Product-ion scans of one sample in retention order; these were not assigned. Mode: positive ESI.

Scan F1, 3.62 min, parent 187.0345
46.0664	9
55.0365	9
56.0556	9
56.9674	100
70.0656	9
71.0276	9
81.1149	9
83.0618	9
86.0977	9
88.0226	19
98.9777	9
100.9971	19
103.0083	9
106.0660	9
115.0938	8
119.0610	8
127.0181	9
127.9638	9
142.0798	9
145.0535	9
167.1152	9
170.0860	9

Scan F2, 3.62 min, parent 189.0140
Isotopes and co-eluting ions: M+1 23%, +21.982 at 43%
54.9865	13
56.9653	27
60.0589	3
63.9842	3
71.9521	3
73.0338	3
81.0706	3
84.0844	10
85.0045	3
98.0988	10
98.9777	100
100.9985	10
106.9696	10
116.0244	3
118.0663	6
120.0491	3
143.0396	3
146.0624	3
147.8666	6
155.0578	3
172.1487	3

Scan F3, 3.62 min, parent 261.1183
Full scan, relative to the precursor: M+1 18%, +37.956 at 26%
44.0534	17
56.9653	11
59.0546	6
60.0469	11
84.0496	6
85.0304	11
86.0651	28
88.0451	28
98.9749	34
99.9884	6
100.9943	11
102.0563	100
105.0797	6
121.0659	6
124.9705	6
130.0677	6
132.0854	6
135.0773	11
145.0620	6
148.0649	6
166.9263	6
167.0844	6

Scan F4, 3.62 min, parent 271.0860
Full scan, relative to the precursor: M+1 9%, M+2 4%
56.9663	6
100.9943	16
128.9897	26
134.0649	42
149.0739	13
150.0570	20
152.0745	100
163.0938	5
166.0795	4
175.0912	13
176.1005	25
219.0827	17
220.0865	6
227.0925	5
237.0927	3

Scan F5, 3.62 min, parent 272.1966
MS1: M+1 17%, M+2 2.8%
83.0861	8
85.0291	100
100.9943	4
128.9929	5
134.0600	7
135.0659	5
150.0604	3
151.0641	3
152.0762	18
153.0779	13
176.1005	3
177.1016	5
213.1205	3
220.0886	4

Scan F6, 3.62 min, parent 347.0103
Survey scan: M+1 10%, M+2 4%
60.0796	6
78.0013	6
85.0278	17
100.9886	6
120.9670	6
128.9929	11
129.9940	6
140.9146	6
150.0794	6
152.0624	6
154.9353	11
156.9500	17
184.9482	73
202.9556	11
211.9608	11
212.9503	11
220.9609	17
238.9638	28
256.9683	100
272.0870	11
274.9901	11
347.0075	11

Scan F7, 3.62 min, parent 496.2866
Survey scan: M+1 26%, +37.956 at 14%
184.9463	6
219.2200	6
256.9706	11
311.2719	100
338.9884	6

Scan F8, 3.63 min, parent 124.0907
42.0343	100
77.0399	5
80.0514	7
81.0554	5
83.0016	12
111.0071	5

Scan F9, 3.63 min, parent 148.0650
40.9282	10
42.0343	11
43.0047	11
44.0497	34
56.0525	11
58.9963	100
60.9926	46
65.0350	11
76.0207	11
79.0337	11
84.0484	11
85.0149	34
92.0510	23
93.0610	23
95.0742	11
102.0208	23
103.0611	11
119.0641	11
120.0491	34
130.0533	11
132.8456	11
148.0615	11

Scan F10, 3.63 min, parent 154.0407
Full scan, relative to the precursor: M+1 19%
40.9912	50
41.9405	43
44.0142	43
45.0477	43
48.9685	43
51.0093	43
52.0535	43
58.0459	50
58.9984	50
65.0407	50
71.9402	50
82.0123	100
91.0599	100
94.0383	50
95.0317	50
102.0251	50
109.0421	50
118.0755	100
119.0717	100
137.0346	50
138.1324	50
140.1782	50

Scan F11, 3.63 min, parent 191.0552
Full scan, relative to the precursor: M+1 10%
44.0506	4
58.9952	14
76.0243	8
88.0240	100
91.0546	4
118.0709	6
148.1128	6

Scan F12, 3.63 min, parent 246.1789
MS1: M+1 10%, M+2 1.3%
60.0828	4
85.0304	100

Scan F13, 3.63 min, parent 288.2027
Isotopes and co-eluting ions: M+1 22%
46.0664	13
56.9706	13
69.0693	6
70.0668	19
72.0785	13
86.0964	100
93.0704	6
98.9819	6
100.9901	19
106.0761	6
114.0213	6
115.0078	6
116.0743	13
118.0877	13
119.8828	13
120.0860	13
121.1015	6
123.0861	6
128.9897	32
129.1142	6
140.9229	6
175.1153	13

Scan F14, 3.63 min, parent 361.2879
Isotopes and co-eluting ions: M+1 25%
57.0703	25
67.0623	25
69.0728	50
71.0703	25
79.0561	25
81.0744	50
86.0964	75
91.0639	25
93.0704	50
95.0865	50
97.0784	25
99.0938	25
105.0754	50
107.0888	50
109.0744	25
111.0486	25
115.0561	25
119.0871	50
121.1062	75
129.0599	100
184.9444	50
228.9940	50

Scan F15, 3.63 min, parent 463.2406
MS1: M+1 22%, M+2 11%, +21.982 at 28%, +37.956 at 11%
69.0704	5
74.0498	11
86.0977	100
104.0565	11
146.0692	11
147.0696	11
157.1402	11
159.0858	5
174.0680	11
177.0941	21
184.0777	5
185.1279	11
198.7888	5
203.1559	5
204.8521	5
208.0405	5
217.0696	5
259.1582	11
272.1658	11
287.1613	21
342.0330	16
430.0861	11

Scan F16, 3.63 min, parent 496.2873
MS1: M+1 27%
79.0561	5
81.0706	5
88.0424	5
111.0812	5
149.1408	5
219.2159	5
237.2312	5
311.2694	100
324.2658	8
376.9997	5
413.9996	5

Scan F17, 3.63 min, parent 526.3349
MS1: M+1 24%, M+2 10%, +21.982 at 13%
60.0447	9
70.0303	4
71.0774	4
83.0861	4
88.0371	27
95.0879	9
98.9889	9
106.0573	13
111.1152	4
126.0884	4
155.0158	48
173.0349	4
184.0701	4
242.0412	4
260.0663	4
266.2651	9
267.2751	13
311.2768	18
339.3068	18
341.3186	100
354.3182	18
421.2946	18

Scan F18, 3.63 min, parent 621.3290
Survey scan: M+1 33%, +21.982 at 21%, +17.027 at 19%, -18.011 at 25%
41.9286	26
55.0772	13
85.0680	13
109.1052	13
111.1197	13
148.8818	13
155.0140	13
159.1248	13
175.0094	13
177.1539	13
189.1653	13
243.1664	13
261.0372	13
269.2362	26
283.0347	40
287.2399	13
308.7208	13
339.3016	26
341.3134	74
354.3209	26
361.2937	100
565.0320	26

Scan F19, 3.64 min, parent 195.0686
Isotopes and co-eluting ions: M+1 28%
40.9903	14
45.0335	14
51.0083	14
67.0047	43
70.9992	29
73.0542	14
82.0199	78
85.0148	43
92.0388	14
95.0002	100
108.0362	14
113.0120	29
123.0112	71
126.0427	29
136.0312	29
141.1783	12
142.8648	12
147.1344	12
149.1133	12
150.0570	14
150.8344	12
190.9011	14

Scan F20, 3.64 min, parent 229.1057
56.9663	8
70.0668	5
100.0769	5
100.9943	11
115.0561	5
142.0647	5
146.0624	5
146.9248	5
168.0685	5
183.0970	100
229.1046	8

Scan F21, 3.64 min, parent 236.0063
44.0487	17
74.0292	17
82.0135	87
85.0187	17
92.0388	35
95.0002	35
101.0635	17
108.0318	17
120.0844	17
122.1073	17
123.0081	70
124.0813	17
126.0569	35
130.0533	17
136.0263	100
137.0888	17
156.8637	17
172.1192	35
177.1558	17
183.1008	35
209.8790	17
218.1268	17

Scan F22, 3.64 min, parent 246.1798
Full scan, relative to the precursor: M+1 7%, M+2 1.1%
60.0817	3
85.0304	100

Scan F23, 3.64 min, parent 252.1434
56.9663	16
85.0317	100
100.9929	31
128.9881	32

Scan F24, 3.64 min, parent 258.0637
56.9684	5
74.0050	11
81.0516	5
82.0542	11
85.0291	30
97.0646	5
98.9791	100
100.9943	27
111.9553	11
113.0180	5
123.0143	5
126.0695	11
127.0323	5
128.0020	5
128.9897	27
144.0768	5
147.9623	16
154.0409	5
155.0280	22
156.9711	11
166.0088	5
170.0108	5

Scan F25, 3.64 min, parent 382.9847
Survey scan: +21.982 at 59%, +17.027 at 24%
98.9777	33
139.1269	33
146.0556	33
155.0262	67
182.0962	33
210.9798	100
228.9940	67
232.0624	33
247.0166	29
248.2838	29
248.9664	33
250.1519	33
250.7836	29
250.9750	29
252.0069	29
254.0927	29
262.9593	33
276.9207	33
286.1951	33
292.9414	67
301.0280	67
341.0096	33

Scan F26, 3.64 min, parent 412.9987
86.1003	33
129.0583	67
175.0632	33
211.1452	33
214.0961	33
240.9928	67
250.9839	100
258.0011	29
260.0685	29
261.8666	29
262.9730	33
264.1389	29
265.2341	29
268.9894	33
280.9932	33
294.9678	33
315.2142	33
323.0219	67
331.0349	67
335.2520	33
340.9759	33
353.0258	33

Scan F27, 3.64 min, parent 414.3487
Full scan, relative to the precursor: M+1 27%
84.0818	95
101.1129	15
104.1110	15
129.1030	100
130.0933	74
146.0199	15
147.1190	60
186.1120	15
187.1027	15
197.7973	15
204.1526	30
211.2208	15
240.2429	15
241.0059	15
250.9861	15
251.9601	15
263.1440	15
268.9825	15
282.9661	15
294.2851	15
323.0042	15
323.9976	15

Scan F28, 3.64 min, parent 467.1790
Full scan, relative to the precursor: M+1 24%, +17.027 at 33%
59.0578	25
84.0818	25
89.1085	25
97.8693	50
98.1183	25
147.1173	25
181.0244	25
240.9492	25
256.9705	25
294.9944	25
316.9983	50
323.1456	25
347.0048	100
353.9770	25
355.1016	25
359.8819	25
365.9889	25
376.9451	25
382.0235	25
396.9782	25
407.8375	25
426.0037	50

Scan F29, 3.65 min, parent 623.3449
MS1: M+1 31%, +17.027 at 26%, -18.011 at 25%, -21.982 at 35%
96.0826	33
271.2553	33
283.0252	67
290.2655	33
322.3150	33
322.6885	33
347.0126	33
347.6884	33
350.1219	33
356.3687	33
360.1939	33
363.3106	100
373.9306	29
375.7482	29
426.8018	33
474.9916	33
502.9515	33
508.1052	33
526.9998	33
538.0131	33
564.0101	33
565.0151	33

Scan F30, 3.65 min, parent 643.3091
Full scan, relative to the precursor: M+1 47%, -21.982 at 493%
283.0276	75
358.2947	25
363.3053	25
407.0176	21
408.9081	21
410.0798	21
410.9568	21
418.1619	25
448.0157	25
457.1464	21
458.4724	21
460.2918	21
463.2242	21
467.3074	21
495.0091	25
550.8574	25
564.9884	25
583.9961	25
590.8698	25
598.9250	25
619.9594	25
643.3087	100

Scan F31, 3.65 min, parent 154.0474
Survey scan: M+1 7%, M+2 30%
90.0489	4
91.0572	60
92.0685	4
102.0492	6
104.0522	8
117.0621	6
118.0694	100
119.0763	89
154.0479	6

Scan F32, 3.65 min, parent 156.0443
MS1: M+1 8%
51.0254	5
56.0525	7
56.9652	5
82.0606	7
83.0618	28
91.0572	49
93.0460	16
101.0423	5
102.0492	16
104.0508	7
110.0762	35
117.0606	21
118.0694	100
119.0763	84
127.0149	5
156.0463	5

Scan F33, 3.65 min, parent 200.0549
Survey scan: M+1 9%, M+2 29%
91.0572	10
98.9777	5
118.0694	60
119.0763	67
154.0461	100

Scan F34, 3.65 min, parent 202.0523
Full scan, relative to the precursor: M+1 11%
91.0559	13
118.0694	58
119.0763	73
139.0158	3
154.0479	8
156.0445	100

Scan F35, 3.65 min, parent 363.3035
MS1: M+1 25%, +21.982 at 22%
91.0572	9
102.0577	4
117.0591	4
118.0678	61
119.0763	76
139.0125	4
143.0127	4
156.0428	100
212.9810	4
240.0056	6

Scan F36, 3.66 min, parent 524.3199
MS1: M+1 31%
88.0385	11
106.0515	11
155.0140	7
173.0293	5
247.2530	5
265.2661	9
339.3015	100
352.2973	9
419.2777	4

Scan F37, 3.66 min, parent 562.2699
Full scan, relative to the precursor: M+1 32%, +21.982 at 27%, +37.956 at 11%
88.0371	5
89.8849	5
100.0699	5
108.0552	5
108.9365	5
155.0192	5
175.9681	5
186.9066	5
194.0656	5
200.0569	10
202.0476	5
207.9756	5
211.1432	10
217.1441	5
220.0093	5
240.2843	5
265.2547	5
339.3041	33
457.2215	100
461.0127	20
475.2213	41
532.2587	15

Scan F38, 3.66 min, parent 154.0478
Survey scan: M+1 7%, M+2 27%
65.0417	12
91.0571	66
102.0519	6
104.0549	8
117.0650	8
118.0692	100
119.0777	82
154.0512	4

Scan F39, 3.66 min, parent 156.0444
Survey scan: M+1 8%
56.0514	4
65.0383	4
83.0629	15
91.0558	62
93.0432	4
102.0462	4
104.0535	4
110.0761	19
117.0605	11
118.0677	98
119.0762	100
156.0461	6

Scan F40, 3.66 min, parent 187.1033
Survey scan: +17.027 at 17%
55.0563	25
56.9694	75
71.0512	25
81.0667	25
84.0431	25
85.0290	50
85.9998	25
86.9905	25
88.0265	25
91.0558	50
100.9970	25
110.0776	25
118.0677	100
119.0792	50
122.8771	21
122.9877	21
124.0889	21
126.0614	21
126.9767	21
127.1272	21
128.1608	21
183.9554	25

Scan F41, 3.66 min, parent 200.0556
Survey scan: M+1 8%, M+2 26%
91.0571	10
118.0692	50
119.0777	62
154.0477	100

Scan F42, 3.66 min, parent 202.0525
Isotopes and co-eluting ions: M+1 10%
91.0558	10
118.0692	53
119.0762	62
154.0460	11
156.0444	100

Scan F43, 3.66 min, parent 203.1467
44.0505	4
69.0703	6
86.0989	30
91.0571	10
92.0589	13
118.0677	49
119.0746	79
120.0782	74
140.0233	4
143.0092	3
156.0444	79
157.0466	100

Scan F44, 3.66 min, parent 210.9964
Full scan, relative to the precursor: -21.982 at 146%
56.9662	100
100.9927	79
110.9759	5
120.0797	4
128.9879	22
157.0449	5

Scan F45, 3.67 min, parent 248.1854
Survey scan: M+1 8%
43.0286	3
56.9652	17
58.0351	3
60.0828	7
71.9508	3
82.0160	3
84.0470	3
85.0303	100
86.0337	26
86.8700	7
87.0338	67
100.0768	3
100.9913	38
128.9879	7
130.0595	3
136.0638	3
137.0591	3
144.1053	3
146.1148	3
177.0658	3
188.1034	3
189.1051	7

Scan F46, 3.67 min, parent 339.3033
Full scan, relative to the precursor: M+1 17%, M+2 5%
55.0563	15
57.0363	15
60.0501	8
67.0576	23
69.0738	15
74.9315	49
81.9994	30
83.0898	23
97.1032	15
98.9804	23
103.0553	15
107.0843	15
111.1180	15
120.0859	66
121.1060	15
172.0139	15
191.9995	30
210.0029	23
238.0042	100
256.9725	30
298.0238	15
339.3037	15

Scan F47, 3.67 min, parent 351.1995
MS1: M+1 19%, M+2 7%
122.0730	25
126.0425	4
152.0621	7
156.0567	7
212.1161	100
230.1286	44

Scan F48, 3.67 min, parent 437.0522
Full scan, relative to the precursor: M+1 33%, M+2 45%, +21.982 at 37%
74.9315	11
77.0385	4
111.9730	4
119.1068	4
122.0792	7
131.9480	4
145.0076	7
154.0494	7
156.0514	4
172.0120	7
191.9995	11
210.0050	11
212.1222	44
230.1265	11
238.0021	100
256.0204	15
316.9979	11
334.9995	7
392.0231	15
396.0123	11
419.0470	7
437.0559	55

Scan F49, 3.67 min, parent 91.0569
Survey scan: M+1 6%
41.0217	50
51.0253	43
53.9028	43
54.9927	43
56.0450	43
57.9324	43
61.0452	43
62.0164	43
63.0031	43
65.0429	100
71.9830	50
72.9496	43
81.9193	43
83.9864	43
91.0571	50

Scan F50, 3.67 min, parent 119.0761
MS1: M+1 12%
41.0406	21
42.0470	25
45.0080	21
45.9720	21
46.9442	21
49.0334	21
54.0360	21
58.0437	21
58.9163	21
59.0513	50
61.0145	21
62.9295	21
64.0425	21
65.0395	50
66.0418	21
67.0334	21
77.0410	25
91.0558	100
92.0616	50
104.0549	75
117.0605	50
119.0731	100

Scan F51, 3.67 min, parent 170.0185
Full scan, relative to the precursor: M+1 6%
56.9662	100
66.9920	3
68.0521	3
83.0604	5
93.0635	3
100.9941	13
109.0816	3
110.0687	3
111.0943	3
124.0952	3

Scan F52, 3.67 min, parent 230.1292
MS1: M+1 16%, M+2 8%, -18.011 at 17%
54.9854	6
56.9652	59
71.9615	3
79.0935	3
84.0805	6
85.0070	3
97.0022	9
98.9804	100
100.9941	51
106.9695	3
110.9818	3
113.9896	3
116.9875	3
126.0409	9
128.9879	21
130.9731	3
138.0381	3
139.9734	3
143.0075	3
156.0514	9
157.0607	6
184.1042	9

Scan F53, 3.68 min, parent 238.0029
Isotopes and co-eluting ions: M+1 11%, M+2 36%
43.0277	9
54.9875	17
56.9684	17
59.0502	17
67.9837	9
71.9532	17
74.9315	100
81.9994	17
85.0523	9
87.0430	9
98.9790	26
100.9941	9
105.0681	9
108.0478	9
111.9507	9
112.9238	9
123.0438	9
125.0788	17
135.0722	17
147.0439	17
174.0974	17
212.9438	17

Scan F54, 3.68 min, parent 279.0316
57.0724	11
74.9327	6
149.0273	100
191.9956	6
201.0518	10

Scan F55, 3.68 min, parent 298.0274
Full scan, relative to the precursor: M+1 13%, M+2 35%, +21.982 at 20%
56.9652	20
57.0724	8
59.0480	8
74.9339	98
81.9981	22
83.9800	8
98.9776	72
111.9730	8
117.9745	8
136.0671	57
144.9975	8
149.0273	100
172.0120	8
174.0325	8
191.9917	39
196.9185	8
201.0578	8
210.0029	12
212.0158	8
238.0021	29
253.0071	8
256.9792	20

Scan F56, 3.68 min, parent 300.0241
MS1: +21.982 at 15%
42.9945	11
56.9641	22
74.9351	22
76.9300	84
81.9969	45
89.0593	11
98.9762	89
109.1021	11
119.9719	22
136.0622	11
140.9745	11
144.9755	11
150.9965	11
156.0180	11
168.9733	22
172.0139	22
173.9918	11
191.9917	22
193.9968	100
211.9994	22
237.9977	22
239.9987	34

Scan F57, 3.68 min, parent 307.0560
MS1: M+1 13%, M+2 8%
74.0485	33
84.0869	33
100.9899	33
137.0410	33
138.0629	33
159.0289	67
175.0072	100
176.2029	29
178.1483	29
179.9706	29
183.1025	29
184.1175	29
186.0006	29
187.0563	29
188.0186	29
189.0935	29
193.9831	29
201.9855	29
232.9664	67
237.2612	33
283.1171	33
290.1120	33

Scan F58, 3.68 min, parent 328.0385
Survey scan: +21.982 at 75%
56.9662	10
57.0692	10
59.0653	10
60.0566	29
70.0655	39
73.0217	19
74.9339	29
80.9642	10
82.0007	10
98.9902	19
116.0727	19
128.9863	19
154.9456	19
191.9956	29
194.0144	19
198.9649	39
208.1375	19
210.0090	19
214.9604	100
219.9924	29
226.9630	29
237.9956	68

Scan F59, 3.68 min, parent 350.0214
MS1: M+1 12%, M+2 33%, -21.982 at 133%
52.9393	33
91.9794	33
98.9930	33
118.9458	33
120.0874	33
140.1763	33
144.0126	33
147.0745	33
148.0938	33
151.9669	67
154.0494	33
191.9839	33
197.7891	33
198.9669	33
213.9684	33
214.9769	33
215.1335	33
222.9014	33
225.0109	33
237.9977	33
278.0019	100
324.2249	67

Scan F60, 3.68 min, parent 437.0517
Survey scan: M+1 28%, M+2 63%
56.9705	3
71.0548	3
73.1082	3
74.9303	10
127.9954	3
129.9538	3
131.9576	3
144.9941	3
154.0442	3
172.0065	7
185.9757	7
191.9956	10
194.0047	7
210.0070	7
214.9625	7
219.9945	7
238.0021	100
261.0527	10
270.9750	10
396.0095	10
419.0643	7
437.0530	35

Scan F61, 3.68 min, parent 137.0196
40.9282	21
42.0352	25
45.9111	21
47.9589	21
49.0098	25
52.9383	21
55.0355	50
56.0304	21
57.9934	21
59.0297	21
64.9500	21
66.0179	21
67.0370	25
75.0289	25
82.0428	50
92.0510	50
94.0669	50
101.0395	50
102.0535	75
110.0379	75
119.0426	50
120.0413	100

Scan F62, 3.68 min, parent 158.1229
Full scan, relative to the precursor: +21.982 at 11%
41.0389	3
42.0370	3
43.0213	3
44.0496	10
56.0525	7
56.9652	3
57.9346	3
58.0684	16
70.0668	10
71.0750	10
71.9521	7
72.0833	10
74.0606	10
84.0831	13
86.1003	16
91.0532	7
95.0550	7
98.1002	21
98.9791	16
102.0577	96
112.1144	7
158.1230	100

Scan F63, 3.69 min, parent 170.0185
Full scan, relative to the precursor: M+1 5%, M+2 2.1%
56.9652	100
59.0611	4
92.0510	4
93.0610	6
97.0784	4
100.9929	13
110.9790	4
124.0907	4
158.1301	4

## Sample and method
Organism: Homo sapiens
MS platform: ABI Sciex 6600 TripleTOF
Preparation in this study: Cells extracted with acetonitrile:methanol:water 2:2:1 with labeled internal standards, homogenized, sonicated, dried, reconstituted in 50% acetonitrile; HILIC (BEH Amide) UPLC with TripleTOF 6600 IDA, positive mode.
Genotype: wild type
Strain: MCF-7
Material: breast cancer cells
Sample: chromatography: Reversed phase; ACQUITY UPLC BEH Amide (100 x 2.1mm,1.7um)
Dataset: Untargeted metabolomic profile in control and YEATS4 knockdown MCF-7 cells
